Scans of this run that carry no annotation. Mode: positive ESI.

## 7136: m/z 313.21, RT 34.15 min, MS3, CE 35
very strong, above 50% of base peak: 158.9279
strong, 15-50%: 295.1324
medium, 4-15%: 130.7720

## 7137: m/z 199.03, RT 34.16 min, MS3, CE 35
very strong, above 50% of base peak: 171.0731

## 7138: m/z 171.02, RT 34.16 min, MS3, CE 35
very strong, above 50% of base peak: 71.9740
strong, 15-50%: 142.7638
medium, 4-15%: 99.9488	125.9917

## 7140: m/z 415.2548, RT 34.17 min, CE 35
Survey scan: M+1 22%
very strong, above 50% of base peak: 298.1681
strong, 15-50%: 217.1030	397.3050
medium, 4-15%: 198.9735	254.0000	314.2785	369.3106

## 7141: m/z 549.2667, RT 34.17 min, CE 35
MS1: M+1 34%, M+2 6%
very strong, above 50% of base peak: 331.1895
medium, 4-15%: 313.1938	460.2805	531.4244

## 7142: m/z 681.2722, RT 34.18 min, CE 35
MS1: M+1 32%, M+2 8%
very strong, above 50% of base peak: 563.2485	564.2260
strong, 15-50%: 391.2222	392.2280	419.1918	528.1539	546.2266	645.3195	662.3532	663.3101
medium, 4-15%: 262.1718	399.1249	431.1190	448.2391	449.1990	516.2714	518.2065	534.3381	545.4585	582.3021	617.2582	664.2927

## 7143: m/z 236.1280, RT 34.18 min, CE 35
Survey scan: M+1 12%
very strong, above 50% of base peak: 190.0995

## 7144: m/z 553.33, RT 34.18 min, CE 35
very strong, above 50% of base peak: 244.1192
strong, 15-50%: 357.2446
medium, 4-15%: 227.1155	310.2403	454.2378	534.2849	535.3841	536.3800

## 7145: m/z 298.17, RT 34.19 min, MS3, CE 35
very strong, above 50% of base peak: 280.2237
strong, 15-50%: 224.1764	234.1437	254.2472
medium, 4-15%: 152.9794	236.0955

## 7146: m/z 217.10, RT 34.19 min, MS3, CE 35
very strong, above 50% of base peak: 71.9409
strong, 15-50%: 117.9820	171.0574	198.8122
medium, 4-15%: 188.9774

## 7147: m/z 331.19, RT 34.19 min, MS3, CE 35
very strong, above 50% of base peak: 313.1664
strong, 15-50%: 242.1073
medium, 4-15%: 155.0761	159.0271	177.0046

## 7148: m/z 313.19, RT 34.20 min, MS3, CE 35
very strong, above 50% of base peak: 159.0965
strong, 15-50%: 216.0418
medium, 4-15%: 294.9317

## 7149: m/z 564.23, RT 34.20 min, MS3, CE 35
very strong, above 50% of base peak: 546.2110
strong, 15-50%: 371.2128	399.1159	417.1393	518.2113	519.1631	528.1688	529.3284	536.2529	545.2628
medium, 4-15%: 262.0375	263.0930	284.2322	302.1565	380.9348	392.2804	403.2184	431.2540	482.2164	500.2515	535.2491	547.2939

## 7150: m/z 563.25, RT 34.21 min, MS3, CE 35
very strong, above 50% of base peak: 546.2581
strong, 15-50%: 262.0858	391.1394	431.1885	510.2238	518.3321	528.1723	535.1911	545.2486
medium, 4-15%: 283.9627	302.2007	373.2715	374.0636	399.1346	416.1534	448.0202	472.9467	481.9829	491.3941	500.1182	501.2557	517.3369

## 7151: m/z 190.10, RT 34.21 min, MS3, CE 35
very strong, above 50% of base peak: 172.0256
strong, 15-50%: 118.9448
medium, 4-15%: 130.9755	145.0323	156.9958	162.1653	173.0560

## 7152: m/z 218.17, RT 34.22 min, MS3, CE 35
very strong, above 50% of base peak: 172.1517
strong, 15-50%: 91.1072
medium, 4-15%: 145.0143	175.9109

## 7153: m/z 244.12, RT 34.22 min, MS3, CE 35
very strong, above 50% of base peak: 147.0439	227.0831
medium, 4-15%: 129.1803	130.0401	226.1821

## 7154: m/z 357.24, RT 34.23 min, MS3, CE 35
very strong, above 50% of base peak: 244.1845
strong, 15-50%: 147.1182	211.0814
medium, 4-15%: 183.2254

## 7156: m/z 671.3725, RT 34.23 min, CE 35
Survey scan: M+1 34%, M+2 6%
very strong, above 50% of base peak: 430.3070	653.4047
strong, 15-50%: 431.3107	654.4128
medium, 4-15%: 313.1936	537.0648	554.3027

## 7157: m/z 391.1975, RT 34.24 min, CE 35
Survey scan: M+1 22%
very strong, above 50% of base peak: 173.0521
medium, 4-15%: 226.0570

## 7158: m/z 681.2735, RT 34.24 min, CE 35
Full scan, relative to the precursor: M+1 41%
very strong, above 50% of base peak: 563.2576	564.2644
strong, 15-50%: 392.2567	419.1623	528.2006	546.2175	645.2537	662.3202	663.3201
medium, 4-15%: 374.1559	391.1826	399.2731	417.2241	431.1940	448.2400	449.3424	500.1843	518.2042	534.2773	545.2371	582.2778	635.2470

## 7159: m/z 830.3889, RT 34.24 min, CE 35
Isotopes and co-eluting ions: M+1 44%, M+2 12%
very strong, above 50% of base peak: 517.2845	695.3460	696.4147	713.4156	812.3932
strong, 15-50%: 314.2924	499.2291	678.2767	716.3491	794.2773	795.4339	811.5976	813.5040
medium, 4-15%: 388.3334	443.3530	471.3981	482.2828	500.2284	566.2355	614.1578	615.4721	677.3834

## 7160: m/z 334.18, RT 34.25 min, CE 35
very strong, above 50% of base peak: 245.0136
strong, 15-50%: 187.0525	217.1308
medium, 4-15%: 316.0973

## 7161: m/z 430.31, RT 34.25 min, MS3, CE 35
very strong, above 50% of base peak: 246.1570	295.2002	313.2215	412.2048
strong, 15-50%: 228.1442	229.1722	333.2567	343.2320	413.2300
medium, 4-15%: 182.8679	185.1241	216.0210	384.2907	385.2942

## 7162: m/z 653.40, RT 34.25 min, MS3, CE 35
very strong, above 50% of base peak: 430.2587
medium, 4-15%: 224.0760	228.1729	295.2262	313.2416	333.1995	412.2508	536.3286	635.4205	636.4156

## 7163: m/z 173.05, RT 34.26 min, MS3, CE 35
very strong, above 50% of base peak: 69.9008

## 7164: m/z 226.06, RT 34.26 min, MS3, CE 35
very strong, above 50% of base peak: 156.8808	198.0861
strong, 15-50%: 64.6480	114.7977	129.6233

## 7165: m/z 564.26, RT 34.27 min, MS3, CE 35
very strong, above 50% of base peak: 371.2302	546.2820
strong, 15-50%: 392.2592	399.2302	417.2332	500.2745	518.1608	528.2634	536.3289	547.2740
medium, 4-15%: 244.9283	262.1707	262.9348	302.1015	381.0279	391.2372	404.1442	431.1296	482.2029	501.2932	519.3362	529.2063

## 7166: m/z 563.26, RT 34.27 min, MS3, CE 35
very strong, above 50% of base peak: 391.2922	528.3169	545.2560	546.2516
strong, 15-50%: 245.0652	261.9098	302.0558	416.1857	431.0875	510.1765	518.2523
medium, 4-15%: 217.2291	244.3162	374.2072	399.2450	402.9869	456.3921	500.2530	517.2172	527.2512	535.2864	536.5928

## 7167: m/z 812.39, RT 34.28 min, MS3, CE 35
very strong, above 50% of base peak: 499.3130	695.4918	794.4573
strong, 15-50%: 677.3986	678.3503	683.4259	777.4582	795.5004
medium, 4-15%: 267.2184	388.1238	469.2977	481.4241	482.1949	494.2128	548.1481	596.3438	609.4409	618.5641	634.5805	660.4787	748.0693	776.4879

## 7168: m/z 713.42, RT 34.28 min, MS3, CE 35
very strong, above 50% of base peak: 695.3544
strong, 15-50%: 678.3425	696.4743
medium, 4-15%: 520.2440	523.3572	566.3434	584.4147	660.2885	677.2506

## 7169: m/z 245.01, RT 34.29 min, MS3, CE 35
very strong, above 50% of base peak: 217.0556

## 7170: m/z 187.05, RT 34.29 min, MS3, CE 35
very strong, above 50% of base peak: 69.9462
medium, 4-15%: 168.9678

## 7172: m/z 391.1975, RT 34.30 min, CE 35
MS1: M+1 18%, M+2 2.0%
very strong, above 50% of base peak: 172.9843
medium, 4-15%: 226.1281

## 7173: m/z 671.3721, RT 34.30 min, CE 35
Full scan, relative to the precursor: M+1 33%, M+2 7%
very strong, above 50% of base peak: 430.3646	653.4675
strong, 15-50%: 431.3107	654.4061
medium, 4-15%: 313.1522	537.3167	554.2889	655.3635

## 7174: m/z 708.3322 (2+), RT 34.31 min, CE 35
very strong, above 50% of base peak: 609.4733	1103.5498
strong, 15-50%: 552.4688
medium, 4-15%: 313.1307	600.1716	600.8807	633.9914	777.4536	891.4769	1104.5698	1110.5803	1217.5208

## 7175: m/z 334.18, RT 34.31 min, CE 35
very strong, above 50% of base peak: 245.0915
strong, 15-50%: 187.1408	217.0407
medium, 4-15%: 316.1200

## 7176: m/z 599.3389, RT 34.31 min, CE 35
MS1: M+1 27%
very strong, above 50% of base peak: 484.2548
medium, 4-15%: 227.1273	240.1497	258.1071	356.2031	373.2618	456.3057	552.6644

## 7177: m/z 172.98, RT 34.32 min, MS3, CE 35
very strong, above 50% of base peak: 69.9478

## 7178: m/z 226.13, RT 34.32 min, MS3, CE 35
very strong, above 50% of base peak: 198.2460	209.2400

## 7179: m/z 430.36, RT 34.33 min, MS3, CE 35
very strong, above 50% of base peak: 246.1979	295.2091	313.1696	412.2317
strong, 15-50%: 228.1288	229.1519	333.1654	343.2507	413.2839
medium, 4-15%: 182.9165	215.9725	315.1958	331.2964	384.2787	385.2809	394.1437

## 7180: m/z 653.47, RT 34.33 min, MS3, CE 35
very strong, above 50% of base peak: 430.2319
medium, 4-15%: 228.2169	295.2109	313.1801	343.1605	412.1967	536.3301	554.3162	635.4527	636.4310

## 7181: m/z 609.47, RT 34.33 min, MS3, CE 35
very strong, above 50% of base peak: 552.4207	600.6589
strong, 15-50%: 534.9479	592.3677
medium, 4-15%: 309.0842	327.2901	419.3832	446.3439	526.1990	533.2415	583.1507	591.5969	601.4329

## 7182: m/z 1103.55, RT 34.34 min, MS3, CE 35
very strong, above 50% of base peak: 891.4985
strong, 15-50%: 662.4651	1085.4747	1086.4500
medium, 4-15%: 533.2400	644.4528	760.3378	874.3542	972.4973	988.6381

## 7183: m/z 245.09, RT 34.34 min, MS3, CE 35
very strong, above 50% of base peak: 217.1174

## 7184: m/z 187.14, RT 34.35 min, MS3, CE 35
very strong, above 50% of base peak: 69.9566
medium, 4-15%: 140.9832

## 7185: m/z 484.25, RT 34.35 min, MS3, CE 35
very strong, above 50% of base peak: 227.1199	240.0405	258.1102	356.1524
strong, 15-50%: 199.1291	371.2842	466.2123
medium, 4-15%: 223.0201	243.1023	353.1160	456.3576

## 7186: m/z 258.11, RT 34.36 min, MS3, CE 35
very strong, above 50% of base peak: 240.1449
medium, 4-15%: 223.1344	241.1755

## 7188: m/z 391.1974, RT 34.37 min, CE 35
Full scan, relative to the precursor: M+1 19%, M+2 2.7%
very strong, above 50% of base peak: 172.9877

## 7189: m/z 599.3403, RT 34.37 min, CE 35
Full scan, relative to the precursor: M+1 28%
very strong, above 50% of base peak: 484.2347
medium, 4-15%: 227.1572	240.0992	258.0673	356.2173	373.2557	552.6223	582.3498

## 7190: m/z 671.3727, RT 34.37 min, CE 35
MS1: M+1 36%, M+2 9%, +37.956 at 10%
very strong, above 50% of base peak: 430.3119	653.4300
strong, 15-50%: 654.3830
medium, 4-15%: 313.1947	431.3706	537.2273	554.3564	636.5211

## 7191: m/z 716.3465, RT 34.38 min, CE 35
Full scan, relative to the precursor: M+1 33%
very strong, above 50% of base peak: 599.3160
strong, 15-50%: 314.3130	452.1884	581.4100	698.3929
medium, 4-15%: 385.1357	403.2385	424.3924	443.3355	500.3192	551.3956	555.5120	563.2870	571.2885	584.4266	662.4568	680.4156	697.4151

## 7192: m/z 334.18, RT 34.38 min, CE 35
very strong, above 50% of base peak: 245.0122
strong, 15-50%: 187.0677	217.0117
medium, 4-15%: 316.0945

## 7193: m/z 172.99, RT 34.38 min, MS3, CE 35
very strong, above 50% of base peak: 69.8734

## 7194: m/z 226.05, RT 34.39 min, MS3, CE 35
very strong, above 50% of base peak: 84.3927	198.2327
strong, 15-50%: 69.6361	180.7179

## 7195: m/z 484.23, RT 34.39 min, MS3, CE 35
very strong, above 50% of base peak: 227.0184	240.0648	258.1316	356.2360
strong, 15-50%: 199.1351	371.2825	466.2610
medium, 4-15%: 223.0918	241.1436	243.0705	338.1121	353.0750	438.1157	456.3355

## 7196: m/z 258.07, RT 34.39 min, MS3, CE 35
very strong, above 50% of base peak: 240.1120
medium, 4-15%: 241.1100

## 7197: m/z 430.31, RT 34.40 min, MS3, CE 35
very strong, above 50% of base peak: 246.1767	295.1311	313.1320	412.2408
strong, 15-50%: 228.1025	229.1436	333.1766	343.1801	413.3526
medium, 4-15%: 183.1791	216.1506	315.1181	331.3012	384.2508	385.3622

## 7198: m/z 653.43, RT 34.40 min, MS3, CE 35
very strong, above 50% of base peak: 430.3871
medium, 4-15%: 224.1134	228.1476	295.1930	313.1943	333.3610	412.2480	536.3567	554.4056	635.4154

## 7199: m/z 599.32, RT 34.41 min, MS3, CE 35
very strong, above 50% of base peak: 452.2192	581.3480
strong, 15-50%: 406.2369	424.2377	470.3795	563.2880
medium, 4-15%: 274.1140	409.2167	457.4377	482.3435	553.0395	571.3544

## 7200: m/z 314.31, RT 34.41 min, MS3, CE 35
very strong, above 50% of base peak: 197.0032
strong, 15-50%: 168.9563

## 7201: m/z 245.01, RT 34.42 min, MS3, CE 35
very strong, above 50% of base peak: 217.0460

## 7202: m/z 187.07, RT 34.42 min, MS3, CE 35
very strong, above 50% of base peak: 69.9247

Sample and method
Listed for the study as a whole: food metagenome, blank sample
Mass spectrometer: LTQ-FT (Thermo Fisher Scientific)
Run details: organism: food metagenome; food: Natto
Project: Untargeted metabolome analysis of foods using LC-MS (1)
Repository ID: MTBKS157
